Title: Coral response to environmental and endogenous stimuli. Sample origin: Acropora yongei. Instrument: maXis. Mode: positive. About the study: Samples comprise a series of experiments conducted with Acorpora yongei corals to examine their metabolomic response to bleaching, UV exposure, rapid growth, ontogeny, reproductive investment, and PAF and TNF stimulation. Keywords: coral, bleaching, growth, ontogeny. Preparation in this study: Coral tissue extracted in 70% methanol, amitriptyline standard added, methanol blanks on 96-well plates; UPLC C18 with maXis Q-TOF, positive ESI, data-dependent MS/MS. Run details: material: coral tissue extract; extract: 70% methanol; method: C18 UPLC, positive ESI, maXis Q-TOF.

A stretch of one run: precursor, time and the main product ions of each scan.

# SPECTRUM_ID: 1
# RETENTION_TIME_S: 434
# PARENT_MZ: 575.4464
m/z | height %
307.126 | 100
133.088 | 97
250.989 | 97
291.153 | 89
517.273 | 85
387.156 | 83
264.043 | 79
446.801 | 79
159.972 | 77
263.116 | 77
488.820 | 77
504.775 | 76
513.148 | 76
501.365 | 74
498.117 | 73
509.202 | 73
326.975 | 71
325.060 | 68
325.886 | 68
255.117 | 67
193.194 | 65
430.343 | 65
END

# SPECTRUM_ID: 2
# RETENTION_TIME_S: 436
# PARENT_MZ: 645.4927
m/z | height %
104.106 | 100
132.104 | 82
464.747 | 57
295.225 | 50
105.108 | 49
343.123 | 46
474.814 | 46
115.079 | 45
420.826 | 44
471.377 | 42
134.998 | 42
288.921 | 38
184.078 | 38
158.961 | 36
218.918 | 36
307.112 | 34
330.895 | 34
445.804 | 34
486.846 | 34
439.085 | 33
581.219 | 33
587.323 | 33
END

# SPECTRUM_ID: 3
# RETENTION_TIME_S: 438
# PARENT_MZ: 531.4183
m/z | height %
443.186 | 100
123.041 | 86
171.015 | 84
436.861 | 84
287.078 | 76
463.173 | 76
331.156 | 74
409.202 | 74
300.093 | 73
306.209 | 73
466.404 | 73
386.158 | 71
485.292 | 71
327.137 | 66
418.225 | 66
201.050 | 63
208.104 | 63
251.133 | 63
279.182 | 63
281.070 | 63
405.102 | 63
347.275 | 61
END

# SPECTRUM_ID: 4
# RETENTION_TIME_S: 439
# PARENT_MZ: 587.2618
m/z | height %
543.239 | 100
511.199 | 94
283.143 | 84
159.077 | 77
272.916 | 77
321.838 | 77
404.801 | 70
484.218 | 70
285.105 | 68
501.248 | 68
373.306 | 67
527.205 | 67
397.047 | 66
497.237 | 65
181.085 | 63
301.135 | 61
302.882 | 61
317.160 | 61
425.254 | 61
489.219 | 57
337.165 | 56
327.936 | 53
END

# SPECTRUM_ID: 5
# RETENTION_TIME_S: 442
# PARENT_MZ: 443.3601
m/z | height %
329.098 | 100
271.127 | 95
201.000 | 88
155.069 | 78
283.116 | 75
181.083 | 73
335.920 | 72
374.838 | 68
283.270 | 62
296.169 | 62
380.151 | 59
290.870 | 58
163.113 | 57
205.063 | 57
249.141 | 56
374.769 | 56
149.025 | 53
307.234 | 51
317.125 | 49
323.153 | 48
261.134 | 46
305.214 | 46
END

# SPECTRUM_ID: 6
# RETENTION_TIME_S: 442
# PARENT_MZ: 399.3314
m/z | height %
103.059 | 100
109.101 | 83
244.918 | 81
285.885 | 81
317.189 | 80
329.087 | 79
336.132 | 77
97.103 | 74
111.083 | 74
276.981 | 67
172.034 | 66
301.104 | 66
285.132 | 61
191.064 | 57
235.850 | 57
239.021 | 57
357.146 | 57
294.903 | 56
194.943 | 54
151.156 | 53
227.004 | 50
283.133 | 50
END

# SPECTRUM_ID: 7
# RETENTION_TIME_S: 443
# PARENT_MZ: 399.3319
m/z | height %
217.104 | 100
133.090 | 75
355.797 | 73
157.012 | 66
123.116 | 65
289.152 | 64
287.122 | 58
124.125 | 57
328.156 | 57
285.112 | 56
253.194 | 52
132.991 | 51
311.062 | 45
391.877 | 42
113.097 | 41
318.210 | 41
332.889 | 40
296.302 | 36
297.156 | 36
261.881 | 32
305.882 | 31
397.154 | 29
END

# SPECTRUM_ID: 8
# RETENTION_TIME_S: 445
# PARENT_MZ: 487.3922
m/z | height %
281.164 | 100
329.235 | 96
247.037 | 88
301.135 | 87
388.849 | 79
199.147 | 76
341.175 | 76
424.221 | 75
222.983 | 74
282.904 | 74
196.935 | 72
220.927 | 66
249.047 | 65
306.885 | 65
484.293 | 63
367.202 | 62
404.277 | 62
401.305 | 60
444.351 | 60
209.044 | 59
440.817 | 59
137.061 | 57
END

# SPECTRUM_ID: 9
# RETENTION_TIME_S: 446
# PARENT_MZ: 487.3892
m/z | height %
375.154 | 100
247.041 | 94
237.139 | 92
438.948 | 92
333.078 | 90
102.064 | 85
302.117 | 84
385.310 | 84
107.967 | 82
357.177 | 82
128.954 | 81
428.277 | 81
135.001 | 79
425.050 | 79
320.897 | 71
334.867 | 71
305.169 | 69
367.145 | 66
485.257 | 65
319.152 | 61
471.308 | 61
302.882 | 60
END

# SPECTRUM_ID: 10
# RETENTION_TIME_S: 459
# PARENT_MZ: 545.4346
m/z | height %
195.107 | 100
181.080 | 76
274.912 | 74
135.003 | 72
276.925 | 60
307.160 | 55
467.113 | 54
369.153 | 52
388.241 | 51
403.161 | 50
470.207 | 49
543.361 | 49
230.928 | 47
485.393 | 44
104.102 | 43
313.196 | 39
539.790 | 38
320.889 | 37
430.309 | 36
344.854 | 34
294.906 | 32
540.711 | 32
END

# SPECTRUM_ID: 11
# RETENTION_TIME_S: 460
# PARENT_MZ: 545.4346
m/z | height %
378.337 | 100
113.059 | 81
295.159 | 74
479.360 | 74
543.342 | 73
272.942 | 72
542.290 | 70
262.938 | 68
356.218 | 68
271.012 | 60
485.278 | 60
327.932 | 59
498.364 | 58
135.051 | 57
378.824 | 57
223.042 | 56
360.879 | 54
468.856 | 54
291.165 | 52
333.270 | 52
415.279 | 52
333.168 | 51
END

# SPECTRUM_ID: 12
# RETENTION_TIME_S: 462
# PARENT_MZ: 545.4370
m/z | height %
187.093 | 100
371.078 | 98
158.966 | 95
343.125 | 90
361.264 | 90
162.940 | 79
197.029 | 79
329.184 | 79
270.982 | 77
378.321 | 75
543.360 | 75
204.064 | 72
220.933 | 72
324.901 | 72
240.916 | 70
473.812 | 67
293.080 | 66
168.078 | 64
308.955 | 64
312.147 | 64
416.248 | 64
284.876 | 62
END

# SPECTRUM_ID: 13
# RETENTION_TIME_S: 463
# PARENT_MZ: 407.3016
m/z | height %
281.171 | 100
281.831 | 65
295.156 | 62
235.132 | 61
138.988 | 59
367.232 | 55
218.982 | 52
223.095 | 49
224.910 | 48
141.129 | 46
149.027 | 46
341.233 | 45
277.883 | 42
279.145 | 40
273.106 | 39
318.210 | 38
250.169 | 36
276.177 | 36
283.179 | 35
251.155 | 35
405.290 | 35
263.125 | 34
END

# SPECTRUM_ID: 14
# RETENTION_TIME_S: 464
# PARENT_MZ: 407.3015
m/z | height %
295.154 | 100
281.170 | 40
123.078 | 15
152.057 | 14
242.909 | 14
296.155 | 12
347.190 | 12
275.857 | 12
178.114 | 11
233.031 | 11
277.187 | 11
109.100 | 11
325.096 | 10
134.998 | 10
149.028 | 9
349.192 | 9
155.064 | 9
169.047 | 9
297.170 | 9
314.843 | 9
161.094 | 9
305.124 | 9
END

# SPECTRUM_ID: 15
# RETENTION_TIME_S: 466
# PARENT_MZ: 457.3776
m/z | height %
295.197 | 100
313.202 | 85
349.224 | 78
331.220 | 60
369.249 | 49
311.982 | 43
388.237 | 43
315.256 | 40
191.036 | 39
217.081 | 39
389.261 | 37
291.159 | 36
189.135 | 34
288.864 | 34
204.932 | 34
376.176 | 33
390.310 | 32
397.221 | 32
201.166 | 31
230.112 | 31
261.137 | 31
455.317 | 31
END

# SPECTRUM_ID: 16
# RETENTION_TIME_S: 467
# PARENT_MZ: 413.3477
m/z | height %
331.215 | 100
112.991 | 79
296.199 | 74
411.116 | 69
332.202 | 67
313.198 | 66
194.929 | 62
369.845 | 57
121.099 | 56
268.224 | 53
314.195 | 53
269.102 | 51
189.061 | 47
139.068 | 45
295.197 | 45
251.108 | 44
353.271 | 36
304.261 | 34
352.352 | 20
END

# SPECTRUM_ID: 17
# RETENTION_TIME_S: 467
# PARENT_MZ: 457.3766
m/z | height %
295.191 | 100
331.213 | 76
123.038 | 69
342.879 | 68
156.034 | 67
132.987 | 63
145.019 | 60
284.088 | 57
193.060 | 56
309.183 | 56
298.203 | 53
162.128 | 52
345.027 | 52
371.155 | 52
213.112 | 49
296.837 | 49
331.242 | 47
340.873 | 47
314.211 | 46
272.912 | 45
418.289 | 44
313.197 | 42
END

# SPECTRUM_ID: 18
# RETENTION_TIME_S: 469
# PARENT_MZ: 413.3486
m/z | height %
367.188 | 100
217.105 | 53
368.198 | 53
187.014 | 46
153.058 | 45
349.191 | 45
313.207 | 44
187.112 | 38
295.197 | 36
296.875 | 35
215.197 | 32
331.224 | 31
363.246 | 29
340.000 | 28
407.248 | 28
369.084 | 23
410.366 | 21
314.222 | 20
272.130 | 14
368.308 | 14
182.013 | 13
END

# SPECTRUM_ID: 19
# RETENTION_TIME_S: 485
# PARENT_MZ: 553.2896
m/z | height %
419.187 | 100
128.949 | 73
250.110 | 69
485.262 | 68
510.334 | 68
321.892 | 64
463.850 | 64
496.244 | 63
478.281 | 60
551.368 | 60
350.785 | 59
138.065 | 56
223.090 | 56
181.158 | 55
271.130 | 54
490.224 | 53
215.046 | 51
433.188 | 47
309.163 | 44
492.394 | 44
262.925 | 41
375.922 | 40
END

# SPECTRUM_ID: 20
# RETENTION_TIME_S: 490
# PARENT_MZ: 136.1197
m/z | height %
121.087 | 100
106.065 | 49
134.097 | 37
120.080 | 28
122.088 | 21
118.065 | 15
103.071 | 14
119.071 | 9
END

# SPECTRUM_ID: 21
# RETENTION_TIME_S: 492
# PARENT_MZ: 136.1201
m/z | height %
121.088 | 100
122.092 | 50
120.082 | 47
134.096 | 30
119.069 | 23
124.085 | 22
94.070 | 21
118.064 | 19
93.059 | 18
132.068 | 17
115.055 | 14
106.075 | 12
END

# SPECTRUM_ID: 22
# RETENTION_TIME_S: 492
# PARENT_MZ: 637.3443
m/z | height %
581.241 | 100
226.951 | 30
525.179 | 30
582.243 | 18
137.057 | 12
256.154 | 12
538.852 | 11
475.325 | 11
314.914 | 10
399.231 | 10
211.092 | 9
300.917 | 9
306.271 | 9
577.386 | 9
354.833 | 8
579.271 | 8
583.229 | 8
350.039 | 8
525.221 | 8
337.037 | 8
344.229 | 7
365.179 | 7
END

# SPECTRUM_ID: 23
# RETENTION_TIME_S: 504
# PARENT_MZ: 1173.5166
m/z | height %
587.233 | 100
588.227 | 32
1039.349 | 22
589.241 | 21
473.253 | 21
951.864 | 19
253.171 | 15
1017.713 | 13
958.785 | 13
1023.696 | 12
1027.750 | 12
585.635 | 10
588.524 | 10
586.893 | 10
590.234 | 10
1059.315 | 10
587.139 | 9
588.668 | 7
625.868 | 7
589.393 | 6
589.668 | 4
596.002 | 4
END

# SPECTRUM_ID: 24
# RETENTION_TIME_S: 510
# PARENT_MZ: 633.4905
m/z | height %
226.950 | 100
158.959 | 23
170.105 | 19
187.139 | 17
331.241 | 17
272.314 | 16
293.152 | 16
414.277 | 16
541.414 | 16
373.144 | 15
411.927 | 15
289.185 | 15
344.247 | 14
129.065 | 14
163.146 | 14
201.164 | 14
472.868 | 14
277.180 | 13
489.267 | 13
227.186 | 13
257.225 | 13
389.280 | 12
END

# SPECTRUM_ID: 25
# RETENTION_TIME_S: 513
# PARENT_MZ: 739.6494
m/z | height %
381.298 | 100
382.299 | 49
226.949 | 13
383.309 | 11
385.215 | 9
233.183 | 8
327.237 | 7
336.938 | 7
264.949 | 7
330.912 | 7
200.954 | 7
545.227 | 6
401.923 | 6
469.912 | 6
505.883 | 6
621.792 | 6
381.191 | 6
424.372 | 5
430.936 | 5
270.976 | 5
707.503 | 5
183.210 | 5
END

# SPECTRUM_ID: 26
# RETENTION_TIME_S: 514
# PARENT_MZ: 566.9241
m/z | height %
226.952 | 100
123.047 | 19
563.392 | 15
565.341 | 14
163.133 | 14
280.890 | 14
205.080 | 12
247.203 | 12
158.962 | 12
278.145 | 12
209.112 | 12
362.294 | 12
385.829 | 12
481.314 | 12
483.885 | 11
360.180 | 11
294.940 | 10
262.934 | 10
434.853 | 10
477.310 | 10
206.116 | 10
565.421 | 9
END

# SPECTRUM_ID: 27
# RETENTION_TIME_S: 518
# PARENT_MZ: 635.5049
m/z | height %
226.949 | 100
158.965 | 30
334.249 | 27
333.253 | 25
123.083 | 23
121.099 | 22
303.232 | 22
260.211 | 20
359.266 | 20
278.149 | 19
139.113 | 18
161.099 | 18
335.257 | 18
107.966 | 18
133.098 | 18
267.216 | 18
301.208 | 18
361.281 | 18
179.056 | 17
253.160 | 17
390.272 | 17
167.108 | 17
END

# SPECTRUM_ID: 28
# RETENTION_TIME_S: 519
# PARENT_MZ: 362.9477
m/z | height %
158.964 | 100
226.951 | 73
347.167 | 50
273.155 | 43
303.196 | 43
181.085 | 41
149.019 | 34
301.884 | 31
194.929 | 29
211.048 | 29
253.149 | 28
361.276 | 28
251.092 | 27
281.203 | 24
320.279 | 24
END

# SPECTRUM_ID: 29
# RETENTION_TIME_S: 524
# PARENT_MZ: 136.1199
m/z | height %
121.088 | 100
106.066 | 31
120.080 | 29
134.096 | 16
122.090 | 15
103.053 | 8
118.061 | 8
94.068 | 8
119.077 | 7
119.027 | 7
105.054 | 6
91.056 | 6
133.088 | 6
95.086 | 5
117.058 | 5
104.052 | 4
121.158 | 4
107.088 | 3
105.985 | 3
END

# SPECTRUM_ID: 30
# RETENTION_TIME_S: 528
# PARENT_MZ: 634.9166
m/z | height %
226.952 | 100
362.927 | 40
158.962 | 22
505.323 | 22
433.315 | 19
151.158 | 17
568.847 | 15
292.202 | 15
183.099 | 13
277.143 | 13
296.017 | 12
430.907 | 12
615.811 | 12
297.927 | 11
424.864 | 11
448.829 | 10
460.815 | 9
598.900 | 9
216.943 | 8
294.943 | 8
353.286 | 8
399.831 | 8
END
